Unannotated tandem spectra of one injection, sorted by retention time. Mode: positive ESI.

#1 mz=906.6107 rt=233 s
ProductMz: 86.0472 120.0396 211.1178 263.1541 292.1830 310.1953 381.2747 390.2292 393.2385 409.2709 491.2831 492.3139 493.3194 572.3470 590.3490 591.3839 592.3980 661.3920 662.4184 663.4401 775.5042 776.5214 903.3406 903.4655 904.3509 904.4178 904.5016 906.6088
I(rel): 0.11 0.09 0.16 0.10 0.43 0.20 0.09 0.13 0.23 0.11 0.18 0.36 0.16 0.12 0.09 0.26 0.18 0.21 0.23 0.17 0.13 0.12 0.09 0.17 0.09 0.11 0.19 1.00

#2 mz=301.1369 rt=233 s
ProductMz: 91.0066 105.0269 119.0415 135.0063 137.0219 153.0668 160.0408 161.0707 164.0360 174.0589 175.0438 176.0396 186.0637 187.0528 189.0729 192.0714 197.0619 214.0596 216.0761 229.0796 240.0807 257.0941 257.1428 282.0953 284.1134 286.0860 299.1266 301.1391
I(rel): 0.17 0.20 0.18 0.21 0.20 1.00 0.21 0.18 0.17 0.29 0.19 0.24 0.19 0.17 0.21 0.19 0.18 0.32 0.18 0.20 0.17 0.22 0.21 0.19 0.27 0.22 0.28 0.47

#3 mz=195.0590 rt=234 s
ProductMz: 83.0112 108.9965 110.0286 123.0025 138.0288 139.0318 195.0594
I(rel): 0.06 0.04 0.22 0.11 1.00 0.06 0.30

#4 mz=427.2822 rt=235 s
ProductMz: 80.9820 86.0480 116.0312 120.0401 131.0086 151.0428 152.0689 156.0664 160.0441 175.0447 188.0430 195.0580 200.0427 202.0575 215.0905 246.0906 263.1125 268.0815 271.1213 272.1008 280.1131 292.1843 328.1283 337.1191 408.1799 424.1821 425.1669 425.2050
I(rel): 0.11 1.00 0.09 0.09 0.12 0.12 0.10 0.28 0.09 0.12 0.10 0.48 0.20 0.12 0.08 0.09 0.10 0.08 0.10 0.08 0.14 0.09 0.13 0.08 0.10 0.08 0.13 0.15

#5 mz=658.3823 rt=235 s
ProductMz: 70.0134 86.0482 120.0398 136.0374 158.0825 163.0070 183.1190 195.0581 196.0637 202.0599 211.1171 217.1078 228.1445 229.1301 230.1323 245.1064 281.1342 282.1356 283.1467 376.2171 428.2061 473.2708 641.2587 655.2689 655.3690 656.2733 656.3233 656.3746
I(rel): 0.21 0.18 0.13 0.10 0.08 0.11 0.17 0.16 0.09 0.09 0.17 0.18 0.26 1.00 0.16 0.14 0.20 0.09 0.45 0.10 0.10 0.10 0.09 0.20 0.16 0.21 0.14 0.13

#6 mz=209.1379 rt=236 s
ProductMz: 83.0123 95.0025 110.0032 111.0123 111.0463 112.0184 122.0165 122.0464 123.0498 124.0230 133.0356 134.0596 137.0326 138.0382 139.0492 141.0316 147.0320 150.0555 151.0505 153.0671 165.0694 166.0790 168.0399 180.0964 182.0565 182.9773 184.0518 209.1385
I(rel): 0.12 0.11 0.07 0.76 0.10 0.06 0.06 0.06 0.12 0.34 0.08 0.06 0.14 0.06 1.00 0.06 0.07 0.06 0.16 0.39 0.15 0.18 0.08 0.07 0.07 0.09 0.06 0.29

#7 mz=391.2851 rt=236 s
ProductMz: 80.9845 95.9981 97.0545 109.0583 125.0565 130.0258 131.0083 135.0438 135.0772 142.0874 148.0768 152.0383 158.0602 170.0835 195.0585 207.0876 215.0544 247.1220 279.2111 284.1094 363.1762 376.1367 389.1418 389.1781 389.1987 389.2371 389.3114 391.2863
I(rel): 0.10 1.00 0.06 0.08 0.13 0.08 0.07 0.06 0.07 0.15 0.09 0.06 0.08 0.10 0.17 0.06 0.14 0.09 0.09 0.07 0.09 0.06 0.11 0.07 0.07 0.07 0.10 0.85

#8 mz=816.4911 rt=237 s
ProductMz: 86.0482 136.0379 137.0414 157.0990 185.0986 207.0857 235.0839 245.1630 249.1380 277.1347 310.1963 316.2080 338.1932 339.1968 348.1778 349.1816 473.2696 474.2729 479.2804 501.2663 502.2696 503.2718 544.3113 572.3069 573.3101 574.3109 685.3951 686.3981
I(rel): 0.12 1.00 0.09 0.07 0.10 0.04 0.12 0.12 0.05 0.03 0.06 0.05 0.49 0.09 0.11 0.02 0.31 0.09 0.05 0.94 0.26 0.05 0.03 0.84 0.28 0.06 0.15 0.06

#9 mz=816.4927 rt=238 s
ProductMz: 86.0481 136.0379 137.0416 157.0991 185.0987 207.0854 235.0845 245.1637 249.1380 277.1364 310.1962 316.2079 338.1938 339.1968 348.1783 473.2704 474.2736 479.2815 501.2665 502.2692 503.2727 544.3095 572.3064 573.3098 574.3130 685.3951 686.3981
I(rel): 0.15 1.00 0.08 0.07 0.09 0.04 0.11 0.12 0.05 0.04 0.07 0.04 0.48 0.07 0.10 0.29 0.08 0.04 0.85 0.22 0.05 0.03 0.71 0.23 0.05 0.12 0.05

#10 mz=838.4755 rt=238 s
ProductMz: 86.0481 136.0378 227.0862 327.1781 338.1937 421.2714 427.7143 501.2664 572.3031 573.3098 612.2989 679.3821 707.3851 725.3882 726.3923 727.3936 835.4175 835.5375 836.3134 836.3524 836.4203 836.5192 838.4755
I(rel): 0.01 0.01 0.01 0.01 0.01 0.01 0.01 0.01 0.01 0.01 0.01 0.02 0.01 0.11 0.03 0.01 0.02 0.01 0.01 0.01 0.01 0.01 1.00

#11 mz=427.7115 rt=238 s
ProductMz: 80.9835 86.0481 87.0508 95.9984 137.0210 156.0686 195.0595 269.1063 287.1225 289.1332 298.0928 307.1363 315.1237 348.1637 348.6628 366.1599 370.6779 371.1688 371.6676 372.1977 377.1853 380.1714 404.7104 411.1761 425.1668 426.1440 426.1929 427.7125
I(rel): 0.12 0.78 0.13 0.20 0.12 0.13 0.17 0.13 0.15 0.17 0.13 0.10 0.11 0.77 0.40 0.11 0.18 0.89 0.26 0.12 0.11 0.24 0.14 0.17 0.40 0.21 0.30 1.00

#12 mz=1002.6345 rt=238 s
ProductMz: 86.0481 152.0710 211.1189 229.1329 291.1527 310.1980 342.2285 390.2250 393.2339 489.3002 490.3071 572.3354 590.3507 671.4164 672.4174 687.4037 689.4288 760.4640 761.4701 854.4340 873.5527 984.6374 999.4718 999.5227 1000.4159 1000.4799 1000.6287 1002.6355
I(rel): 0.02 0.01 0.01 0.02 0.01 0.02 0.02 0.04 0.02 0.04 0.02 0.03 0.04 0.03 0.02 0.02 0.03 0.07 0.04 0.02 0.05 0.01 0.02 0.02 0.02 0.03 0.03 1.00

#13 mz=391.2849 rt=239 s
ProductMz: 80.9828 95.9979 97.0012 108.0373 109.0579 120.0413 125.0586 127.0723 134.0213 135.0430 135.0795 170.1227 179.0482 195.0596 200.0810 202.0945 214.0611 231.0823 242.0947 259.0795 279.2137 282.0952 292.0801 333.1236 376.1453 389.1784 389.2161 391.2863
I(rel): 0.07 1.00 0.07 0.05 0.09 0.05 0.09 0.13 0.05 0.06 0.08 0.13 0.05 0.10 0.06 0.05 0.06 0.07 0.05 0.05 0.09 0.05 0.05 0.05 0.07 0.15 0.05 0.79

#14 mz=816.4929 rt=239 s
ProductMz: 86.0479 136.0377 137.0423 157.0996 185.0986 207.0868 235.0834 245.1641 246.1676 249.1373 277.1344 310.1968 316.2070 338.1935 339.1974 348.1787 473.2703 474.2721 479.2808 501.2662 502.2698 503.2729 544.3103 572.3066 573.3098 574.3120 685.3937 686.3995
I(rel): 0.15 1.00 0.09 0.05 0.09 0.03 0.09 0.11 0.02 0.05 0.03 0.08 0.06 0.43 0.08 0.09 0.27 0.08 0.04 0.77 0.21 0.04 0.05 0.66 0.21 0.04 0.10 0.04

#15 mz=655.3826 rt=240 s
ProductMz: 70.0127 86.0481 131.0794 156.0669 183.1191 184.1219 195.0586 211.1179 212.1215 217.1069 228.1462 229.1483 245.1057 253.1335 281.1307 282.1345 400.2130 428.2103 429.2140 525.2688 526.2759 652.3735 653.3671
I(rel): 0.14 0.02 0.03 0.02 0.55 0.06 0.02 0.29 0.04 0.03 0.84 0.13 0.03 0.04 1.00 0.16 0.04 0.24 0.06 0.05 0.02 0.03 0.02

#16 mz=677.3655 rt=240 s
ProductMz: 86.0486 120.0399 183.1187 195.0592 207.0857 228.1497 245.1073 250.1308 347.1534 347.6548 422.1963 494.2693 495.2703 632.3463 674.2764 674.3231 675.2659 675.3062 675.3633 677.3661
I(rel): 0.01 0.01 0.01 0.01 0.01 0.01 0.01 0.01 0.01 0.01 0.02 0.12 0.04 0.01 0.01 0.01 0.01 0.01 0.01 1.00

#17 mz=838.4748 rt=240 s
ProductMz: 86.0484 136.0371 163.0068 183.1185 211.1194 228.1475 229.1302 259.1220 311.1248 347.1570 394.1555 408.2067 421.2750 428.2078 501.2640 519.2255 521.2908 522.2904 612.3029 679.3784 725.3843 726.3949 835.3232 835.4160 835.5319 836.4164 836.4945 838.4739
I(rel): 0.02 0.01 0.02 0.02 0.01 0.02 0.02 0.01 0.01 0.02 0.01 0.01 0.01 0.01 0.01 0.01 0.04 0.02 0.02 0.02 0.11 0.03 0.01 0.15 0.04 0.06 0.03 1.00

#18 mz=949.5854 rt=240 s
ProductMz: 86.0482 114.0868 120.0400 183.1188 211.1172 228.1493 229.1297 263.1545 291.1535 309.2010 320.1446 404.2462 422.2982 517.3278 521.2881 522.2944 534.3559 602.4288 630.4218 631.4216 632.4357 633.4346 784.4994 802.5170 946.4965 946.5723 947.5701 949.5872
I(rel): 0.02 0.01 0.01 0.01 0.01 0.01 0.01 0.05 0.03 0.02 0.02 0.01 0.01 0.01 0.02 0.01 0.01 0.02 0.05 0.02 0.01 0.01 0.01 0.02 0.01 0.01 0.04 1.00

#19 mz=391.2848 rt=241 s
ProductMz: 80.9835 95.9981 97.0008 107.0407 109.0583 111.0374 120.0409 127.0730 128.0680 153.0906 156.0673 170.1216 184.1021 185.0613 195.0595 198.0616 202.0964 214.0577 272.0688 279.2098 348.1133 363.1761 376.1070 388.3164 389.1389 389.1721 389.3156 391.2864
I(rel): 0.07 1.00 0.04 0.04 0.06 0.07 0.06 0.06 0.05 0.04 0.05 0.07 0.12 0.04 0.07 0.04 0.04 0.04 0.04 0.04 0.05 0.04 0.04 0.05 0.07 0.09 0.14 0.45

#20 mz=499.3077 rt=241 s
ProductMz: 80.9848 86.0480 87.0528 120.0400 132.0630 140.1070 142.1207 156.0672 157.0995 178.0583 184.0670 185.0995 195.0587 196.0647 199.1537 200.0774 211.1563 216.0773 227.1143 245.1630 246.1660 255.1124 256.1162 275.1191 496.2119 496.2576 497.1862 497.2300
I(rel): 0.04 1.00 0.07 0.07 0.07 0.03 0.05 0.29 0.15 0.05 0.07 0.04 0.25 0.04 0.03 0.03 0.04 0.04 0.09 0.26 0.04 0.29 0.03 0.04 0.05 0.04 0.05 0.09

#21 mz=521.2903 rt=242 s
ProductMz: 86.0476 120.0397 195.0589 207.0858 208.0706 224.0642 225.0966 249.0969 277.0989 295.1087 296.1116 338.1923 362.1940 390.1877 407.2160 408.2015 409.2046 410.2050 521.2910
I(rel): 0.03 0.02 0.05 0.03 0.03 0.02 0.03 0.03 0.02 0.36 0.04 0.04 0.12 0.02 0.02 0.98 0.20 0.03 1.00

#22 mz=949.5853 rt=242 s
ProductMz: 86.0492 183.1192 211.1210 228.1465 263.1544 291.1516 309.2006 320.1430 338.1946 422.2928 517.3370 520.3076 521.2914 522.2952 523.3035 602.4285 619.3755 630.4235 631.4276 632.4308 802.5040 803.5051 931.5779 946.4972 946.5428 947.3795 947.5557 949.5870
I(rel): 0.01 0.01 0.01 0.01 0.06 0.03 0.03 0.02 0.01 0.01 0.01 0.01 0.08 0.02 0.01 0.01 0.01 0.07 0.02 0.01 0.02 0.01 0.01 0.01 0.01 0.01 0.02 1.00

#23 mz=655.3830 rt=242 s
ProductMz: 70.0122 80.9842 86.0475 120.0407 140.1068 183.1189 184.1241 195.0592 211.1185 212.1230 217.1059 228.1455 229.1316 245.1046 253.1361 281.1304 282.1346 283.1443 400.2151 428.2105 429.2158 525.2691 539.2827 652.2607 652.3672 653.2906 653.3706 655.3742
I(rel): 0.13 0.05 0.06 0.05 0.06 0.59 0.07 0.08 0.30 0.06 0.04 0.75 0.14 0.06 0.05 1.00 0.14 0.06 0.06 0.24 0.09 0.06 0.04 0.04 0.15 0.08 0.09 0.04

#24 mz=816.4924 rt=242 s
ProductMz: 86.0478 136.0380 137.0408 157.0990 185.0972 235.0846 245.1652 249.1354 310.1945 316.2087 338.1934 339.1985 348.1772 450.2456 473.2691 474.2746 479.2796 501.2660 502.2658 521.2908 572.3065 573.3099 574.3138 685.3955 813.3846 814.3699 814.4159 816.4922
I(rel): 0.13 1.00 0.09 0.05 0.07 0.11 0.12 0.05 0.07 0.05 0.42 0.10 0.09 0.06 0.27 0.09 0.05 0.81 0.16 0.07 0.61 0.20 0.06 0.12 0.05 0.06 0.08 0.06

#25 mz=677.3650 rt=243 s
ProductMz: 80.9851 86.0489 120.0398 136.0387 183.1191 191.0414 195.0578 207.0867 211.1185 228.1466 245.1037 325.1325 336.2341 347.1507 363.1785 422.1958 450.2555 472.2773 473.2896 494.2701 495.2714 632.3549 674.2682 674.3572 675.2721 675.3333 675.3693 677.3662
I(rel): 0.02 0.04 0.04 0.04 0.06 0.11 0.03 0.04 0.05 0.09 0.06 0.02 0.05 0.02 0.02 0.02 0.02 0.02 0.02 0.14 0.03 0.02 0.03 0.04 0.05 0.05 0.05 1.00

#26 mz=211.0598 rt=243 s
ProductMz: 91.0080 115.0121 139.0501 140.0132 142.0261 166.0325 167.0276 168.0355 169.0436 170.0479 183.0266 185.0412 192.0398 193.0473 194.0504 211.0601
I(rel): 0.02 0.08 0.08 0.04 0.04 0.04 0.16 0.07 1.00 0.10 0.03 0.08 0.06 0.92 0.12 0.82

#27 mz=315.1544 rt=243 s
ProductMz: 91.0068 95.0030 103.0103 105.0260 107.0051 117.0284 119.0441 121.0244 125.0685 137.0306 138.0408 139.0462 143.0480 145.0640 151.0508 152.0589 157.0668 166.0777 167.0855 168.0894 183.0846 201.0735 209.1032 211.1221 269.1376 271.1607 315.1560
I(rel): 0.02 0.02 0.04 0.07 0.02 0.02 0.03 0.03 0.02 0.05 0.26 0.03 0.04 0.02 0.07 0.05 0.02 0.03 1.00 0.09 0.02 0.03 0.03 0.03 0.03 0.07 0.13

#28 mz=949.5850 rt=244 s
ProductMz: 86.0483 225.0984 263.1547 309.2014 310.1960 320.1443 338.1947 406.2551 437.2687 516.3477 517.3406 519.3510 520.3077 521.2886 538.3207 539.3174 619.3832 620.3803 630.4252 632.4395 637.3939 708.4343 709.4342 821.5311 946.4710 947.4687 947.5587 949.5863
I(rel): 0.03 0.04 0.05 0.03 0.03 0.04 0.10 0.04 0.10 0.03 0.03 0.06 0.09 0.06 0.07 0.03 0.11 0.03 0.08 0.03 0.04 0.11 0.03 0.02 0.03 0.03 0.05 1.00

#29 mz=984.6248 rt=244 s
ProductMz: 80.9853 86.0486 211.1189 267.1889 310.1994 390.2288 393.2424 437.2714 487.2864 489.3011 490.3080 555.3708 570.3266 572.3414 573.3439 574.3540 669.4048 671.4161 672.4212 742.4548 743.4585 855.5323 981.4836 981.6577 982.4072 982.5081 982.6606 984.6237
I(rel): 0.02 0.03 0.03 0.02 0.03 0.05 0.03 0.04 0.03 0.09 0.02 0.02 0.05 0.17 0.05 0.02 0.02 0.12 0.04 0.07 0.03 0.03 0.04 0.02 0.02 0.03 0.02 1.00

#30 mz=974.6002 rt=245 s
ProductMz: 86.0488 225.0982 229.1305 338.1932 339.1959 437.2716 438.2766 520.3079 521.3093 538.3152 539.3210 619.3788 620.3831 621.3860 638.3906 708.4302 709.4351 710.4349 822.5216 843.4964 861.5111 862.5192 971.5004 971.5552 972.5659 974.5999
I(rel): 0.01 0.01 0.01 0.01 0.01 0.01 0.01 0.01 0.01 0.01 0.01 0.01 0.02 0.01 0.01 0.01 0.02 0.01 0.01 0.01 0.02 0.01 0.01 0.01 0.01 1.00

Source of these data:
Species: Paenibacillus peoriae
Mass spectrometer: impact HD
Time: day 2
Extract: 50% methanol in water
Material: ground coffee culture extract
Title: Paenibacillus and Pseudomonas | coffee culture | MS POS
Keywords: Coffee, Microbial culture
